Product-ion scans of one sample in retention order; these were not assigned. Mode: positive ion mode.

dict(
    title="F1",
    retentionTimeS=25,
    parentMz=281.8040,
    peaks=[(68.0504, 5), (81.0349, 3), (84.0407, 3), (84.0472, 3), (85.0289, 4), (97.0281, 6), (108.0473, 4), (110.0608, 13), (114.0538, 11), (114.0611, 5), (126.0545, 11), (132.0654, 14), (144.0663, 100), (145.0689, 6), (156.0649, 7), (186.0770, 11), (192.0635, 5), (210.0797, 14), (228.0867, 62), (229.0934, 4), (246.0972, 72), (247.1033, 5)]
)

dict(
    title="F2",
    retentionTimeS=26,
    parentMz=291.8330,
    peaks=[(95.0608, 6), (123.0550, 27), (123.0634, 27), (135.0562, 18), (137.0745, 62), (141.0758, 11), (149.0710, 7), (161.9719, 9), (167.0813, 64), (167.0949, 9), (173.0668, 7), (179.0853, 8), (185.0934, 100), (191.0728, 12), (197.0907, 40), (209.0955, 8), (215.1012, 24), (215.1116, 30), (216.1367, 7), (227.1154, 9), (239.1053, 11), (275.1320, 9)]
)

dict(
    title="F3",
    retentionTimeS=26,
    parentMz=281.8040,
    peaks=[(84.0446, 4), (85.0304, 4), (96.0448, 3), (97.0294, 8), (101.0245, 3), (108.0430, 4), (110.0611, 12), (114.0549, 16), (126.0551, 11), (128.0746, 3), (132.0656, 8), (138.0558, 4), (144.0660, 100), (145.0693, 5), (150.0555, 4), (156.0679, 4), (186.0751, 9), (210.0759, 11), (228.0871, 57), (229.0910, 4), (246.0979, 69), (247.1019, 6)]
)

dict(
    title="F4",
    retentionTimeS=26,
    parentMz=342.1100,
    peaks=[(96.0425, 7), (96.0476, 12), (97.0288, 9), (106.0684, 5), (108.0457, 4), (112.0474, 5), (127.0421, 7), (138.0586, 10), (139.9166, 34), (144.0643, 23), (144.0742, 9), (156.0598, 5), (162.0758, 38), (174.0742, 38), (174.0843, 21), (240.0881, 57), (241.0808, 5), (270.1036, 13), (288.1093, 100), (306.1166, 93), (306.1288, 58), (307.1268, 18)]
)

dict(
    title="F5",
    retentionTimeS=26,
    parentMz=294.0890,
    peaks=[(96.0436, 22), (96.0515, 29), (97.0290, 40), (99.0485, 19), (110.0608, 20), (112.0395, 33), (122.0610, 45), (124.0595, 17), (126.0531, 20), (132.0659, 25), (138.0560, 30), (144.0662, 100), (150.0534, 31), (156.0686, 35), (166.0488, 30), (174.0756, 46), (178.0553, 19), (194.0459, 18), (210.0777, 29), (211.0730, 59), (216.1130, 17), (276.1070, 35)]
)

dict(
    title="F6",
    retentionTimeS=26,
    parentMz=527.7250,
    peaks=[(139.9156, 100), (160.0730, 4), (190.9691, 4), (191.9685, 6), (206.9928, 5), (211.1093, 6), (240.8629, 21), (240.8721, 8), (246.0906, 5), (280.9833, 5), (342.0128, 4), (347.0953, 13), (347.1252, 19), (348.1011, 8), (348.1430, 5), (350.1210, 5), (350.8586, 5), (365.1082, 7), (425.1093, 8), (442.8648, 13), (444.2541, 5), (467.1368, 4)]
)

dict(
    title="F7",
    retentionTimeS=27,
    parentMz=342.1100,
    peaks=[(96.0474, 4), (97.0263, 7), (97.0326, 4), (108.0449, 4), (117.0530, 4), (139.9128, 6), (144.0626, 16), (156.0635, 5), (162.0542, 7), (162.0723, 19), (162.0809, 13), (166.1468, 4), (174.0793, 21), (180.0695, 5), (240.0891, 61), (258.0996, 4), (270.1010, 7), (288.1093, 55), (289.1113, 5), (289.1205, 4), (306.1187, 100), (307.1231, 23)]
)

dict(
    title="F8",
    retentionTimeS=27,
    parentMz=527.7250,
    peaks=[(96.0450, 24), (115.0235, 59), (116.0535, 32), (153.0710, 27), (174.0829, 32), (241.0678, 24), (246.0919, 31), (253.0817, 30), (257.8817, 24), (264.1093, 26), (292.0131, 27), (295.0953, 25), (347.1040, 69), (350.9542, 27), (352.0839, 27), (365.0981, 31), (365.1102, 100), (373.0953, 27), (378.1417, 53), (408.1383, 25), (492.1491, 37), (508.6686, 37)]
)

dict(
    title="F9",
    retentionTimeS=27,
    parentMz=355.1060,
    peaks=[(60.0439, 14), (61.0401, 17), (85.0278, 48), (97.0233, 12), (97.0305, 51), (97.0409, 16), (103.0511, 14), (114.0555, 61), (114.0629, 12), (115.0325, 13), (115.0379, 18), (115.0468, 20), (127.0377, 28), (127.0494, 22), (132.0641, 52), (132.0729, 16), (144.0663, 100), (145.0511, 50), (150.0749, 19), (151.0507, 12), (157.0667, 19), (180.0959, 12)]
)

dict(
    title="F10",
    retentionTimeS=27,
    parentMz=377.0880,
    peaks=[(96.0478, 6), (114.0263, 4), (143.0297, 7), (157.1061, 7), (167.0503, 12), (170.0807, 4), (172.0569, 10), (176.0883, 5), (181.0344, 7), (202.0785, 5), (203.0702, 4), (227.1031, 5), (228.0456, 100), (228.0561, 39), (229.0466, 6), (265.8546, 5), (287.0872, 18), (294.0994, 7), (299.1044, 6), (315.0790, 5), (359.0760, 4), (359.1133, 5)]
)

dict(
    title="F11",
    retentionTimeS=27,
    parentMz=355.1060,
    peaks=[(60.0438, 18), (69.0314, 11), (85.0268, 14), (96.0458, 62), (97.0314, 25), (103.0538, 26), (114.0511, 45), (114.0568, 95), (115.0376, 26), (115.0586, 14), (127.0360, 16), (127.0479, 29), (132.0665, 64), (138.0533, 13), (144.0663, 100), (145.0535, 89), (157.0641, 10), (171.0498, 10), (181.0661, 15), (205.0827, 13), (206.0043, 13), (234.0553, 10)]
)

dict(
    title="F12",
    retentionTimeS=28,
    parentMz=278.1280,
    peaks=[(81.0674, 5), (96.0459, 8), (97.0297, 9), (98.0963, 4), (98.1015, 4), (110.0959, 6), (116.1052, 9), (127.0358, 8), (128.1063, 7), (138.0551, 12), (140.1050, 6), (141.1115, 5), (144.0656, 10), (162.0786, 12), (182.1153, 5), (201.0483, 19), (202.1080, 11), (224.1286, 8), (242.1394, 90), (243.1438, 8), (260.1505, 100), (261.1533, 6)]
)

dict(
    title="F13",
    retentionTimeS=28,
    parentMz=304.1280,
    peaks=[(68.0488, 13), (70.0658, 100), (81.0420, 13), (81.0478, 11), (84.0826, 14), (98.0615, 13), (112.0872, 60), (125.0658, 11), (125.0738, 12), (130.0942, 11), (132.0653, 15), (133.0674, 10), (137.0696, 13), (143.0798, 36), (143.0890, 17), (144.0705, 15), (155.0935, 91), (161.0707, 11), (165.0694, 15), (173.0681, 10), (173.0924, 40), (239.1031, 11)]
)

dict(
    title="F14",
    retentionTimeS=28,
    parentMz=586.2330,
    peaks=[(163.0616, 2), (165.0638, 2), (167.0768, 2), (178.1260, 3), (190.0798, 2), (194.0458, 2), (211.0700, 15), (226.1424, 7), (226.1563, 5), (229.0828, 4), (244.1543, 77), (245.1593, 5), (247.0912, 3), (262.1699, 11), (262.1834, 2), (388.1933, 2), (406.2035, 7), (406.2201, 4), (424.2256, 2), (550.2457, 3), (568.2599, 100), (569.2618, 23)]
)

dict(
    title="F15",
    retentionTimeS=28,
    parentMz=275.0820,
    peaks=[(68.0481, 10), (92.0472, 9), (95.0566, 10), (98.0653, 11), (125.0717, 34), (126.0900, 8), (131.0620, 17), (133.0789, 9), (137.0734, 18), (138.0545, 100), (138.0628, 24), (143.0802, 62), (143.0933, 15), (149.0734, 30), (161.0755, 16), (163.0826, 7), (165.0743, 10), (173.0709, 7), (179.0827, 18), (179.0934, 6), (191.0772, 8), (257.1117, 10)]
)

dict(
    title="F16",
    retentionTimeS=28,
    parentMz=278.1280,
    peaks=[(81.0671, 6), (97.0284, 8), (97.0334, 8), (98.0959, 8), (110.0967, 10), (115.0430, 7), (116.1065, 8), (128.0740, 6), (138.0584, 8), (140.1072, 20), (144.0639, 10), (144.0719, 8), (162.0755, 8), (194.1190, 7), (201.0444, 21), (202.1136, 8), (224.1304, 17), (242.1393, 80), (243.1439, 14), (243.1555, 6), (260.1494, 100), (261.1512, 14)]
)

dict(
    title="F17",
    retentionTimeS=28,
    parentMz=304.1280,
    peaks=[(70.0653, 100), (81.0340, 6), (95.0592, 6), (96.0455, 8), (97.0273, 7), (100.0781, 6), (112.0870, 23), (125.0246, 6), (125.0713, 8), (128.0707, 10), (135.0975, 5), (138.0610, 7), (152.0356, 6), (152.0680, 6), (155.0859, 11), (155.0944, 31), (163.0860, 7), (173.0961, 8), (209.0900, 8), (241.1064, 5), (258.1032, 7), (260.1066, 6)]
)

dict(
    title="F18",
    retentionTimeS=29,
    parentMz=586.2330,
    peaks=[(208.1307, 1), (211.0714, 5), (211.0845, 1), (226.1387, 2), (226.1493, 2), (229.0910, 1), (244.1541, 70), (245.1601, 5), (247.1006, 1), (262.1653, 6), (264.1127, 2), (406.1920, 1), (406.2083, 5), (407.2115, 1), (550.2554, 2), (551.2631, 2), (568.2599, 100), (569.2603, 15), (569.2892, 1)]
)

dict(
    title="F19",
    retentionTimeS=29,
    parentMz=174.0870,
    peaks=[(68.0509, 26), (81.0698, 100), (82.0684, 88), (83.0586, 26), (86.0615, 28), (90.0530, 36), (96.0426, 36), (110.1024, 31), (114.0523, 48), (118.0647, 32), (120.0825, 49), (128.0737, 38), (130.0658, 65), (131.0535, 27), (131.0642, 27), (133.0494, 35), (137.0499, 49), (146.0971, 37), (147.0595, 62), (157.0823, 32), (159.0723, 56), (172.1244, 31)]
)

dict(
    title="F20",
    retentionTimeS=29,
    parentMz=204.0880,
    peaks=[(68.0539, 25), (85.0291, 100), (87.0385, 23), (97.0316, 29), (107.0753, 28), (117.0622, 16), (118.0647, 30), (130.0663, 18), (131.0596, 33), (131.0774, 17), (138.0520, 28), (145.0809, 17), (146.1057, 22), (150.0546, 68), (158.0580, 23), (158.0789, 18), (160.0712, 18), (161.0517, 17), (161.0743, 18), (168.0760, 21), (186.1157, 18), (189.0808, 23)]
)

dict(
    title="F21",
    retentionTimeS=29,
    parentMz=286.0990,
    peaks=[(91.0584, 11), (95.0124, 29), (96.0475, 30), (97.0310, 19), (98.0613, 22), (107.0498, 100), (108.0556, 15), (119.0480, 42), (121.0395, 11), (127.0408, 18), (127.0861, 12), (144.0643, 48), (155.1084, 16), (162.0697, 12), (162.0780, 65), (174.0572, 11), (212.0953, 11), (224.1794, 14), (251.1791, 12), (261.0714, 15), (268.1496, 12), (269.1386, 33)]
)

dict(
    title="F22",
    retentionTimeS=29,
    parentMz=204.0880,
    peaks=[(81.0402, 24), (81.0480, 34), (89.0361, 25), (117.0563, 41), (117.0768, 29), (118.0679, 36), (122.0909, 26), (123.0556, 100), (131.0490, 51), (131.0555, 22), (132.0872, 27), (137.0502, 27), (138.0607, 38), (150.0540, 82), (157.0420, 26), (158.0974, 25), (159.0541, 35), (160.0829, 27), (174.0509, 22), (175.1177, 25), (176.0739, 37), (178.0595, 40)]
)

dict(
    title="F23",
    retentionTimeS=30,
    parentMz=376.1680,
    peaks=[(69.0338, 3), (97.0309, 6), (99.0567, 3), (112.1104, 4), (115.0398, 4), (144.0664, 7), (178.1247, 5), (190.1258, 3), (214.1405, 15), (214.1538, 6), (226.1417, 24), (226.1576, 3), (244.1537, 100), (245.1645, 8), (248.1218, 3), (286.1635, 3), (305.1882, 4), (323.1982, 11), (323.2118, 3), (345.2169, 5), (358.1831, 5), (360.1586, 3)]
)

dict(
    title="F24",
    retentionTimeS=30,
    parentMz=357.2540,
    peaks=[(97.0324, 25), (100.1101, 39), (100.1157, 38), (114.0919, 100), (141.0185, 16), (206.1213, 23), (209.1689, 73), (213.1952, 61), (213.2060, 47), (223.1410, 19), (226.1399, 22), (227.1692, 23), (227.1799, 27), (230.2242, 42), (244.2050, 52), (269.1637, 18), (275.1271, 20), (322.2541, 48), (323.2518, 20), (339.2704, 28), (340.2582, 72), (340.2719, 24)]
)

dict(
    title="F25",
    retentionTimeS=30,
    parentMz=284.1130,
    peaks=[(79.0631, 17), (83.0113, 8), (121.0401, 62), (121.0458, 23), (128.0763, 8), (130.0641, 9), (135.1059, 10), (143.0347, 100), (144.0381, 9), (176.0795, 20), (187.0906, 12), (188.1078, 10), (196.1726, 8), (212.1331, 20), (235.0705, 51), (235.0796, 46), (239.1005, 9), (249.0945, 24), (252.1645, 10), (253.0915, 11), (267.0953, 16), (267.1027, 34)]
)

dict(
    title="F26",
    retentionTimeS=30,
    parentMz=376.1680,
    peaks=[(100.1130, 4), (112.1146, 4), (128.0726, 4), (133.0784, 7), (144.0670, 14), (145.0553, 4), (162.0724, 6), (183.0770, 4), (196.1315, 5), (208.1366, 5), (214.1463, 24), (221.1031, 4), (226.1413, 16), (226.1514, 10), (227.1491, 5), (228.1632, 4), (244.1530, 100), (244.1684, 30), (245.1670, 13), (250.1531, 3), (323.2018, 4), (358.1827, 3)]
)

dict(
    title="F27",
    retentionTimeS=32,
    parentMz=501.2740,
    peaks=[(127.0520, 7), (138.0549, 100), (178.1293, 10), (196.1370, 22), (214.1435, 17), (226.1433, 19), (240.1390, 15), (250.0060, 7), (252.1416, 12), (270.1523, 8), (276.1756, 12), (288.1631, 14), (301.1641, 11), (342.0262, 9), (342.1729, 19), (342.1853, 14), (357.2442, 8), (360.1823, 20), (381.2678, 11), (402.1155, 9), (417.0230, 12), (465.2759, 12)]
)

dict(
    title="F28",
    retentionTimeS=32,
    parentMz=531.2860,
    peaks=[(138.0556, 10), (138.0622, 14), (168.1316, 18), (178.1246, 13), (192.1410, 14), (208.1354, 11), (226.1426, 23), (244.1566, 45), (244.1719, 15), (252.1436, 32), (270.1447, 18), (270.1603, 27), (271.1495, 23), (288.1648, 100), (290.1123, 20), (383.0261, 8), (390.1909, 10), (396.1853, 8), (478.2890, 11), (479.4200, 8), (487.2550, 11), (531.2932, 22)]
)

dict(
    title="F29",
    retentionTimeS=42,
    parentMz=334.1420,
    peaks=[(70.0656, 100), (110.0715, 4), (111.0421, 3), (112.0269, 4), (112.0868, 64), (113.0080, 3), (114.0567, 4), (114.0944, 3), (126.0542, 4), (146.0257, 5), (155.0917, 61), (160.0238, 3), (164.0677, 3), (178.0939, 3), (198.0518, 4), (203.0559, 8), (228.0766, 3), (251.9645, 5), (291.1465, 7), (298.1299, 4), (317.0950, 5), (317.1425, 3)]
)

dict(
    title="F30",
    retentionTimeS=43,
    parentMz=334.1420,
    peaks=[(70.0639, 100), (70.0708, 24), (71.0640, 8), (71.0735, 6), (98.9836, 12), (112.0875, 75), (138.0696, 5), (150.0210, 4), (151.0427, 4), (152.0762, 5), (152.9998, 5), (154.0929, 4), (155.0935, 94), (155.1027, 18), (156.0734, 5), (167.0825, 4), (179.0826, 7), (180.0655, 6), (192.0749, 5), (203.0552, 5), (203.1034, 6), (206.9905, 6)]
)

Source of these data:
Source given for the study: cover crops
Preparation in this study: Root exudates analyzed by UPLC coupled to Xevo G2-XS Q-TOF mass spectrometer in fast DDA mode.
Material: root exudate
Title: CoverCrop RootExudates LCMS/MS DDA
